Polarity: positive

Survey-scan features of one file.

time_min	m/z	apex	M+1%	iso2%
2.12	334.144	1.5e2	-	-
2.16	229.148	1.6e2	16	-
2.27	203.134	9.3e1	-	-
2.30	538.089	9.6e1	-	-
2.39	217.149	1.0e2	-	-
2.45	247.122	1.4e2	-	-
2.55	167.088	3.0e2	-	-
2.55	121.086	2.3e2	-	-
2.55	131.051	1.2e2	11	-
2.56	120.076	7.2e2	-	-
2.66	203.135	8.9e1	-	-
2.70	221.116	8.3e1	-	-
2.71	404.127	1.0e2	-	-
2.71	308.078	7.6e1	-	-
2.73	219.128	2.5e2	-	-
2.74	158.962	7.9e1	-	-
2.84	219.043	1.3e2	-	-
2.85	203.134	1.9e2	-	-
2.92	474.139	9.3e2	25	6
3.06	501.090	1.4e2	34	-
3.08	231.162	1.6e2	-	-
3.10	235.136	1.7e2	-	-
3.10	229.149	1.2e2	-	-
3.14	448.162	1.1e3	24	-
3.14	449.163	2.8e2	-	-
3.20	205.089	6.0e2	-	-
3.23	307.153	1.5e2	-	-
3.24	267.123	9.4e1	-	-
3.26	561.202	3.2e2	36	-
3.34	261.135	9.9e1	-	-
3.35	231.163	3.3e2	-	-
3.42	158.959	8.1e1	-	-
3.43	158.962	8.5e1	-	-
3.47	693.026	9.9e1	-	-
3.59	693.020	4.0e2	36	19
3.60	581.099	4.2e3	36	11
3.60	613.079	1.8e2	35	-
3.61	563.097	1.0e2	-	-
3.61	580.097	8.7e1	-	-
3.63	436.145	1.0e2	-	-
3.64	438.163	1.1e2	-	-
3.64	177.052	2.2e2	-	-
3.71	401.134	1.2e2	-	-
3.73	158.960	8.1e1	-	-
3.77	408.152	1.2e2	-	-
3.78	265.142	1.2e2	-	-
3.80	582.109	4.1e3	32	9
3.80	1161.182	3.2e2	53	-
3.80	1741.262	2.6e2	82	-
3.80	580.098	2.5e2	-	-
3.80	563.095	2.3e2	-	-
3.80	1214.087	1.2e2	105	56
3.81	613.093	1.8e2	31	-
3.81	579.088	1.6e2	-	-
3.84	406.142	1.5e2	22	-
3.85	408.155	1.3e2	-	-
3.86	581.097	4.7e3	-	-
3.86	245.176	2.8e2	-	-
3.89	565.105	4.3e3	37	10
3.90	233.078	1.6e2	-	-
3.92	449.079	1.4e2	-	-
3.92	610.106	1.0e2	-	-
3.92	665.022	9.1e1	46	-
3.93	611.107	4.8e3	39	13
3.94	515.101	1.3e2	-	-
3.97	727.155	2.2e2	-	-
3.97	640.225	8.6e1	-	-
3.98	422.135	9.8e1	-	-
4.00	595.122	2.6e2	-	-
4.03	652.754	1.5e2	-	-
4.05	245.177	3.1e2	-	-
4.05	587.092	1.1e2	-	-
4.05	1151.173	7.9e1	-	-
4.06	566.110	5.1e3	34	7
4.06	547.100	4.9e2	33	-
4.06	1693.272	3.9e2	85	-
4.06	1129.197	3.6e2	61	28
4.06	1182.108	1.1e2	-	-
4.06	565.673	7.6e1	-	-
4.07	547.104	4.5e2	36	-
4.08	340.053	8.3e2	-	-
4.08	729.983	1.6e2	58	19
4.08	956.037	8.0e1	-	-
4.09	341.061	2.1e2	-	-
4.09	437.966	1.0e2	-	-
4.10	611.116	1.6e2	-	-
4.11	322.161	8.1e1	-	-
4.12	449.072	1.8e3	-	-
4.12	450.081	4.8e2	25	-
4.16	565.096	5.3e3	-	-
4.16	566.114	2.3e3	29	-
4.16	547.105	2.5e2	-	-
4.16	587.095	9.1e1	-	-
4.19	181.046	8.4e1	-	-
4.21	595.115	2.4e3	34	-
4.28	649.028	1.4e2	32	-
4.29	596.123	2.4e3	31	7
4.29	648.025	1.3e2	-	-
4.29	617.094	8.6e1	-	-
4.34	480.186	1.2e3	30	-
4.38	179.068	1.4e2	-	-
4.39	757.134	3.5e3	39	12
4.39	565.110	1.9e2	-	-
4.39	337.043	7.9e1	-	-
4.41	787.139	5.5e3	39	13
4.41	679.036	8.2e1	-	-
4.42	626.131	2.7e3	29	8
4.42	482.202	9.5e2	26	-
4.42	463.094	1.4e2	-	-
4.45	535.103	8.4e2	30	-
4.46	480.187	9.7e2	31	-
4.47	158.960	9.6e1	-	-
4.50	482.202	5.8e2	-	-
4.50	496.179	9.0e1	-	-
4.52	801.144	7.9e1	-	-
4.52	683.087	1.8e3	31	9
4.52	653.081	2.0e2	-	-
4.53	715.075	1.0e2	-	-
4.54	279.159	1.9e2	21	-
4.56	433.086	3.4e2	24	-
4.58	496.180	1.1e2	-	-
4.63	339.051	4.2e2	-	-
4.63	233.073	7.7e1	-	-
4.64	559.123	8.1e1	-	-
4.65	503.153	1.3e3	30	-
4.65	311.111	4.0e2	24	-
4.65	341.119	3.5e2	-	-
4.65	520.154	1.5e2	-	-
4.65	669.116	1.5e2	33	18
4.65	543.144	9.8e1	-	-
4.66	323.111	2.9e2	-	-
4.66	757.134	2.0e2	37	-
4.66	538.191	2.0e2	-	-
4.66	593.104	1.4e2	29	-
4.66	358.124	1.1e2	-	-
4.68	787.149	1.3e2	-	-
4.68	165.054	9.9e1	-	-
4.68	788.140	7.8e1	-	-
4.69	147.043	3.6e2	-	-
4.69	595.115	9.7e1	-	-
4.69	331.136	1.7e2	-	-
4.71	463.092	4.3e2	-	-
4.74	449.080	1.9e2	-	-
4.77	321.046	2.3e2	-	-
4.81	577.111	7.7e1	-	-
4.84	147.045	1.5e2	-	-
4.85	802.159	4.5e3	33	9
4.85	147.041	1.3e2	-	-
4.85	177.053	1.2e2	-	-
4.86	741.139	2.7e3	40	11
4.86	493.097	7.6e2	31	-
4.87	331.062	7.7e2	-	-
4.87	824.063	9.2e1	-	-
4.88	772.151	4.4e3	31	8
4.91	655.134	7.4e2	31	-
4.91	509.093	1.2e2	-	-
4.91	385.106	1.0e2	-	-
4.91	347.059	2.0e2	-	-
4.96	355.100	1.0e2	-	-
4.98	158.961	1.1e2	-	-
5.00	595.128	9.3e1	31	-
5.01	594.228	8.2e1	-	-
5.03	639.139	1.5e3	34	11
5.06	609.130	1.1e2	-	-
5.06	655.140	7.8e1	43	-
5.09	577.108	7.1e2	26	10
5.09	578.120	2.4e2	29	-
5.12	625.124	5.1e2	37	-
5.12	741.136	2.9e2	49	17
5.12	741.142	3.3e2	43	15
5.13	569.141	1.0e2	-	-
5.15	801.154	2.5e2	-	-
5.17	771.148	5.3e2	37	11
5.23	353.067	5.7e2	17	-
5.26	859.115	1.5e3	42	15
5.26	891.100	8.3e1	-	-
5.29	493.089	3.7e3	41	-
5.29	985.172	8.1e2	49	-
5.29	495.107	4.3e2	-	-
5.29	492.092	9.1e1	-	-
5.30	829.109	1.5e2	48	19
5.30	331.063	9.1e1	-	-
5.33	214.174	1.2e2	-	-
5.34	845.146	9.6e1	-	-
5.34	191.139	9.2e1	-	-
5.46	719.155	1.1e2	-	-
5.49	744.158	1.3e2	-	-
5.51	831.163	6.0e2	40	-
5.51	493.098	5.5e2	26	-
5.52	745.137	2.3e2	37	-
5.53	689.149	9.3e2	38	13
5.56	835.194	7.8e1	39	-
5.56	801.155	9.0e1	-	-
5.63	659.145	1.3e2	31	-
5.64	719.163	1.5e2	-	-
5.67	801.155	7.1e2	46	15
5.69	567.128	1.8e2	35	-
5.72	689.150	1.1e3	35	10
5.72	773.192	8.8e1	-	-
5.73	579.090	8.7e1	-	-
